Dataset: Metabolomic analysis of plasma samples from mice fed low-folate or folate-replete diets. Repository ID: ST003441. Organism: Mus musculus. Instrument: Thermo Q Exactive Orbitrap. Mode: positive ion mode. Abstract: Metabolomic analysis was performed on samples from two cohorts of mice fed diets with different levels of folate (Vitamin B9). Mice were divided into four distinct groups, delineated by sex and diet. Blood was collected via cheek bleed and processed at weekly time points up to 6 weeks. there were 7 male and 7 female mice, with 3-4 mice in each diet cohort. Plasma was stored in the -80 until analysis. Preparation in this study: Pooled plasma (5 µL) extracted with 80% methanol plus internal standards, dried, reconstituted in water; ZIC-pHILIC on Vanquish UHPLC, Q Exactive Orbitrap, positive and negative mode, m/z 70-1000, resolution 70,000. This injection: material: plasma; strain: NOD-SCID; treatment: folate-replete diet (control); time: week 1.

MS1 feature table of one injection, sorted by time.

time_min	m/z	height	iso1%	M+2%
8.44	317.174	4.3e5	-	-
8.44	708.468	2.4e5	-	-
8.44	383.203	2.4e5	-	-
8.44	988.366	2.0e5	92	-
8.44	834.815	2.0e5	-	-
8.44	245.113	1.5e5	-	-
8.46	188.103	5.3e5	-	-
8.46	139.050	4.5e5	-	-
8.46	203.103	4.2e5	-	-
8.46	775.221	3.2e5	-	-
8.46	774.217	2.4e5	-	-
8.46	346.160	2.0e5	-	-
8.46	107.083	1.4e5	-	-
8.48	271.092	6.7e5	-	-
8.48	988.810	5.2e5	-	-
8.48	676.174	4.9e5	-	-
8.48	181.033	4.8e5	-	-
8.48	203.015	4.7e5	-	-
8.48	708.372	3.8e5	-	-
8.48	889.829	2.9e5	-	-
8.50	259.092	9.4e5	-	-
8.50	90.055	7.1e5	-	-
8.50	743.592	3.1e5	-	-
8.50	260.124	2.3e5	-	-
8.50	127.050	2.1e5	-	-
8.50	874.127	2.1e5	-	-
8.50	708.134	1.9e5	-	-
8.50	205.118	1.6e5	-	-
8.50	126.091	1.5e5	-	-
8.50	972.479	1.3e5	-	-
8.50	230.122	1.2e5	-	-
8.52	262.128	7.6e5	-	-
8.52	743.738	4.3e5	-	-
8.52	803.407	2.4e5	-	-
8.52	674.133	1.9e5	-	-
8.52	102.091	1.3e5	-	-
8.52	231.124	9.1e4	-	-
8.54	651.144	3.1e5	-	-
8.54	873.278	1.6e5	-	-
8.56	708.231	3.1e5	-	-
8.56	219.026	2.4e5	-	-
8.56	178.123	1.5e5	-	-
8.56	198.112	1.4e5	-	-
8.56	212.060	1.1e5	-	-
8.58	134.081	7.7e5	-	-
8.58	743.841	3.0e5	-	-
8.58	124.897	2.1e5	-	-
8.58	126.895	1.9e5	-	-
8.58	430.380	1.6e5	-	-
8.58	129.066	1.5e5	-	-
8.58	675.992	1.2e5	-	-
8.60	212.103	6.4e5	-	-
8.60	782.726	3.5e5	-	-
8.60	853.493	3.2e5	-	-
8.60	853.370	2.8e5	-	-
8.60	318.938	2.5e5	-	-
8.60	844.311	2.0e5	-	-
8.60	391.960	1.5e5	-	-
8.60	190.107	1.1e5	-	-
8.60	158.118	1.1e5	-	-
8.62	743.541	4.6e5	-	-
8.62	247.140	3.8e5	-	-
8.62	708.086	3.4e5	-	-
8.62	212.109	3.0e5	-	-
8.62	783.044	1.9e5	-	-
8.62	159.051	1.6e5	-	-
8.64	313.983	4.4e5	-	-
8.64	248.113	3.8e5	-	-
8.64	782.672	2.6e5	-	-
8.64	803.174	2.2e5	-	-
8.64	782.621	2.2e5	-	-
8.65	212.016	3.1e5	-	-
8.65	322.106	2.7e5	-	-
8.65	803.347	2.4e5	-	-
8.65	803.288	2.3e5	-	-
8.65	676.081	2.2e5	-	-
8.65	708.561	1.8e5	-	-
8.65	783.509	1.2e5	-	-
8.67	380.047	9.4e5	-	-
8.67	826.378	4.1e5	-	-
8.67	379.051	2.5e5	-	-
8.67	398.058	2.3e5	-	-
8.69	191.128	1.2e5	-	-
8.71	826.322	3.7e5	-	-
8.71	489.123	3.2e5	-	-
8.71	708.325	2.9e5	-	-
8.71	174.076	2.3e5	-	-
8.71	707.076	1.7e5	-	-
8.71	249.023	1.2e5	-	-
8.71	790.620	1.2e5	-	-
8.71	284.060	1.1e5	-	-
8.73	490.120	5.6e5	-	-
8.75	191.103	1.1e6	-	-
8.75	446.053	9.9e5	-	-
8.75	340.047	9.5e5	-	-
8.75	444.056	8.5e5	-	-
8.75	497.059	8.3e5	-	-
8.75	501.053	8.1e5	-	-
8.75	717.059	7.4e5	-	-
8.75	448.050	6.9e5	-	-
8.75	336.053	6.1e5	-	-
8.75	709.071	5.7e5	-	-
8.75	179.040	5.4e5	-	-
8.75	285.046	4.4e5	-	-
8.75	212.177	4.4e5	-	-
8.75	177.043	4.2e5	-	-
8.75	342.044	4.2e5	-	-
8.75	503.050	4.0e5	-	-
8.75	333.098	3.7e5	-	-
8.75	442.059	3.1e5	-	-
8.75	283.049	2.8e5	-	-
8.75	287.043	2.6e5	-	-
8.75	87.399	2.6e5	-	-
8.75	853.556	2.4e5	-	-
8.75	395.046	2.2e5	-	-
8.75	658.066	2.0e5	-	-
8.75	315.088	1.9e5	-	-
8.75	605.063	1.8e5	-	-
8.75	552.059	1.8e5	-	-
8.75	368.135	1.8e5	-	-
8.75	495.060	1.6e5	-	-
8.77	162.076	1.1e6	-	-
8.77	163.060	9.7e5	-	-
8.77	499.056	9.2e5	-	-
8.77	127.039	8.7e5	-	-
8.77	144.066	7.3e5	-	-
8.77	97.028	5.6e5	-	-
8.77	391.053	3.4e5	-	-
8.77	204.087	3.0e5	-	-
8.77	109.028	2.7e5	-	-
8.79	306.029	1.1e6	-	-
8.79	669.179	7.5e5	40	-
8.79	323.000	6.4e5	-	-
8.79	929.300	5.4e5	-	-
8.79	874.868	4.9e5	-	-
8.79	234.097	4.0e5	-	-
8.79	734.568	3.6e5	-	-
8.79	130.050	3.6e5	-	-
8.79	836.543	3.2e5	-	-
8.79	743.490	2.9e5	-	-
8.79	230.113	2.5e5	-	-
8.79	84.508	2.2e5	-	-
8.79	757.554	2.1e5	-	-
8.79	90.066	1.7e5	-	-
8.81	495.076	1.1e6	-	-
8.81	213.094	9.4e5	-	-
8.81	219.026	7.7e5	-	-
8.81	874.692	7.7e5	-	-
8.81	970.808	7.6e5	-	-
8.81	383.115	7.1e5	-	-
8.81	168.069	5.9e5	-	-
8.81	219.134	5.8e5	-	-
8.81	743.740	5.7e5	-	-
8.81	494.079	5.6e5	-	-
8.81	487.181	5.3e5	-	-
8.81	84.284	4.9e5	-	-
8.81	813.680	3.0e5	-	-
8.81	274.091	2.9e5	-	-
8.81	84.396	2.4e5	-	-
8.83	445.163	7.8e5	-	-
8.83	218.150	6.9e5	-	-
8.83	968.471	6.6e5	-	-
8.85	602.189	1.1e6	-	-
8.85	124.999	1.0e6	-	-
8.85	84.044	7.7e5	-	-
8.85	308.114	7.4e5	-	-
8.85	782.778	6.4e5	-	-
8.85	406.079	6.2e5	-	-
8.85	469.078	4.5e5	-	-
8.85	86.096	3.5e5	-	-
8.87	156.082	8.6e5	-	-
8.87	259.025	8.4e5	-	-
8.87	217.998	6.8e5	-	-
8.87	874.928	6.1e5	-	-
8.89	82.052	7.1e5	-	-
8.91	72.055	1.1e6	-	-
8.91	875.331	1.0e6	-	-
8.91	873.528	7.5e5	-	-
8.91	676.219	6.4e5	-	-
8.91	873.276	6.0e5	-	-
8.91	392.287	4.5e5	-	-
8.91	361.087	4.3e5	-	-
8.92	782.938	1.1e6	-	-
8.92	187.070	1.0e6	-	-
8.92	112.087	9.9e5	-	-
8.92	853.370	8.7e5	-	-
8.92	259.107	8.2e5	-	-
8.92	367.164	6.4e5	-	-
8.92	284.106	6.0e5	-	-
8.92	93.045	3.7e5	-	-
8.94	873.324	9.3e5	-	-
8.94	968.583	8.3e5	-	-
8.94	468.141	6.6e5	-	-
8.96	676.172	8.3e5	-	-
8.96	873.726	7.4e5	-	-
8.96	158.081	6.6e5	-	-
8.96	873.629	6.1e5	-	-
8.96	257.999	5.6e5	-	-
8.96	111.055	5.3e5	-	-
8.96	154.059	4.8e5	-	-
8.96	170.096	4.6e5	-	-
8.98	281.095	8.8e5	-	-
8.98	968.362	8.1e5	-	-
8.98	747.244	8.0e5	-	-
8.98	115.050	7.2e5	-	-
8.98	783.147	6.2e5	-	-
8.98	136.048	5.3e5	-	-
9.00	442.166	9.2e5	-	-
9.02	826.267	1.0e6	-	-
9.02	134.083	7.6e5	-	-
9.02	156.128	6.0e5	-	-
9.02	117.076	5.7e5	-	-
9.02	156.085	5.1e5	-	-
9.04	676.082	9.3e5	-	-
9.04	132.095	7.2e5	-	-
9.06	156.070	9.8e5	-	-
9.06	968.472	8.5e5	-	-
9.06	873.427	6.6e5	-	-
9.08	86.060	1.1e6	-	-
9.08	83.060	9.0e5	-	-
9.08	988.922	7.9e5	-	-
9.08	318.129	7.6e5	-	-
9.08	970.363	5.7e5	-	-
9.08	374.091	4.7e5	-	-
9.08	706.895	3.6e5	-	-
9.08	704.577	3.5e5	-	-
9.10	743.592	9.2e5	-	-
9.12	252.077	9.8e5	-	-
9.12	708.420	9.4e5	-	-
9.12	186.106	8.9e5	-	-
9.12	495.075	6.6e5	-	-
9.12	136.105	4.7e5	-	-
9.14	406.079	5.8e5	-	-
9.14	853.431	5.1e5	-	-
9.14	323.000	4.7e5	-	-
9.14	385.003	4.5e5	-	-
9.14	162.076	4.4e5	-	-
9.14	383.217	2.8e5	-	-
9.14	124.024	2.6e5	-	-
9.16	676.173	7.1e5	-	-
9.16	759.212	5.8e5	-	-
9.16	853.493	5.4e5	-	-
9.16	219.026	5.3e5	-	-
9.16	165.051	4.4e5	-	-
9.16	742.387	4.4e5	-	-
9.16	435.057	3.6e5	-	-
9.16	213.094	3.4e5	-	-
9.16	421.077	3.1e5	-	-
9.16	487.089	3.0e5	-	-
9.18	826.157	1.1e6	-	-
9.18	385.149	8.1e5	-	-
9.18	419.079	8.0e5	-	-
9.18	469.078	6.8e5	-	-
9.18	180.087	6.5e5	-	-
9.18	143.019	6.2e5	-	-
9.18	301.074	5.9e5	-	-
9.18	212.087	5.7e5	-	-
9.18	383.115	5.5e5	-	-
9.18	873.729	4.7e5	-	-
9.18	249.144	3.5e5	-	-
9.18	87.399	3.2e5	-	-
9.18	756.550	2.9e5	-	-
9.19	675.990	9.3e5	-	-
9.19	293.705	5.8e5	-	-
9.19	144.066	5.5e5	-	-
9.19	836.606	5.4e5	-	-
9.19	212.084	5.4e5	-	-
9.19	646.821	4.9e5	-	-
9.19	84.284	4.0e5	-	-
9.19	323.094	3.9e5	-	-
9.19	158.154	3.1e5	-	-
9.21	743.740	1.0e6	-	-
9.21	147.068	6.3e5	-	-
9.21	161.092	4.8e5	-	-
9.21	715.710	4.4e5	-	-
9.21	653.521	3.8e5	-	-
9.23	873.528	5.1e5	-	-
9.23	349.108	4.6e5	-	-
9.23	833.586	4.5e5	-	-
9.23	170.092	4.1e5	-	-
9.25	744.583	8.9e5	-	-
9.25	357.107	7.8e5	-	-
9.25	970.696	5.0e5	-	-
9.27	315.115	9.8e5	-	-
9.27	132.102	9.2e5	-	-
9.27	191.040	6.6e5	-	-
9.27	286.151	6.0e5	-	-
9.27	780.549	5.6e5	-	-
9.27	744.440	5.3e5	-	-
9.27	708.087	3.8e5	-	-
9.27	160.108	3.0e5	-	-
9.29	170.062	8.3e5	-	-
9.29	172.080	6.9e5	-	-
9.29	674.854	5.5e5	-	-
9.29	130.042	5.2e5	-	-
9.31	874.692	1.1e6	-	-
9.31	706.895	6.0e5	-	-
9.31	782.011	5.6e5	-	-
9.31	315.127	3.9e5	-	-
9.31	165.113	3.7e5	-	-
9.31	168.069	3.6e5	-	-
9.31	803.173	3.4e5	-	-
9.31	194.085	2.9e5	-	-
9.33	782.778	8.1e5	-	-
9.33	714.327	7.3e5	-	-
9.33	782.725	7.1e5	-	-
9.33	681.903	7.0e5	-	-
9.33	714.421	6.6e5	-	-
9.33	110.027	5.9e5	-	-
9.33	294.060	4.8e5	-	-
9.33	147.096	4.1e5	-	-
9.33	147.087	3.5e5	-	-
9.33	170.096	3.2e5	-	-
9.35	311.123	1.1e6	-	-
9.35	676.082	9.8e5	-	-
9.35	676.036	8.4e5	-	-
9.35	173.092	8.0e5	-	-
9.35	781.661	7.9e5	-	-
9.35	781.812	7.8e5	-	-
9.35	744.536	6.0e5	-	-
9.35	85.028	4.1e5	-	-
9.35	203.223	4.0e5	-	-
9.35	968.584	4.0e5	-	-
9.35	152.047	3.0e5	-	-
9.37	147.081	1.1e6	-	-
9.37	177.123	9.2e5	-	-
9.37	293.145	8.7e5	-	-
9.37	782.882	6.6e5	-	-
9.37	743.689	6.3e5	-	-
9.37	214.099	6.1e5	-	-
9.37	968.362	5.9e5	-	-
9.37	676.264	5.5e5	-	-
9.39	358.164	8.4e5	-	-
9.39	716.467	3.8e5	-	-
9.41	522.120	7.7e5	-	-
9.41	647.134	4.4e5	-	-
9.43	708.468	1.0e6	-	-
9.43	127.020	3.7e5	-	-
9.43	187.126	3.3e5	-	-
9.43	968.694	3.3e5	-	-
9.45	773.075	1.1e6	39	-
9.45	744.679	8.7e5	-	-
9.45	681.948	5.0e5	-	-
9.45	325.112	4.6e5	-	-
9.45	127.039	3.6e5	-	-
9.46	626.079	5.4e5	-	-
9.46	376.051	5.1e5	-	-
9.46	145.050	4.3e5	-	-
9.46	161.128	4.3e5	-	-
9.46	194.118	4.1e5	-	-
9.46	294.988	2.9e5	-	-
9.48	167.048	8.9e5	-	-
9.48	108.011	8.2e5	-	-
9.48	501.065	8.1e5	-	-
9.48	781.910	5.2e5	-	-
9.48	743.541	4.4e5	-	-
9.48	681.313	3.6e5	104	-
9.48	398.020	3.6e5	-	-
9.48	116.034	3.3e5	-	-
9.48	163.060	2.8e5	-	-
9.48	180.087	2.4e5	-	-
9.50	523.048	8.0e5	-	-
9.50	87.055	7.4e5	-	-
9.50	126.017	3.7e5	-	-
9.50	775.071	3.4e5	-	-
9.50	734.568	3.0e5	-	-
9.52	708.325	6.4e5	-	-
9.52	814.627	3.1e5	-	-
9.52	130.159	1.9e5	-	-
9.54	381.079	3.6e5	-	-
9.56	219.134	8.4e5	-	-
9.56	398.033	6.9e5	-	-
9.56	103.955	4.6e5	-	-
9.56	295.095	4.1e5	-	-
9.56	853.368	3.4e5	-	-
9.56	826.103	2.9e5	-	-
9.56	123.964	2.8e5	-	-
9.56	158.154	2.7e5	-	-
9.56	212.014	2.3e5	-	-
9.56	189.113	2.2e5	-	-
9.56	156.083	1.8e5	-	-
9.58	148.004	9.2e5	-	-
9.58	683.179	4.8e5	-	-
9.58	212.105	4.7e5	-	-
9.58	576.192	4.0e5	-	-
9.58	273.018	3.1e5	-	-
9.60	155.043	8.4e5	-	-
9.60	744.536	7.1e5	-	-
9.60	101.060	3.0e5	-	-
9.60	100.076	2.3e5	-	-
9.60	484.106	1.7e5	-	-
9.62	169.986	7.3e5	-	-
9.62	781.760	4.6e5	-	-
9.62	646.686	1.5e5	-	-
9.64	226.116	2.7e5	-	-
9.64	164.067	1.9e5	-	-
9.64	329.005	1.7e5	-	-
9.66	104.071	5.5e5	-	-
9.66	190.071	3.0e5	-	-
9.66	683.266	2.6e5	-	-
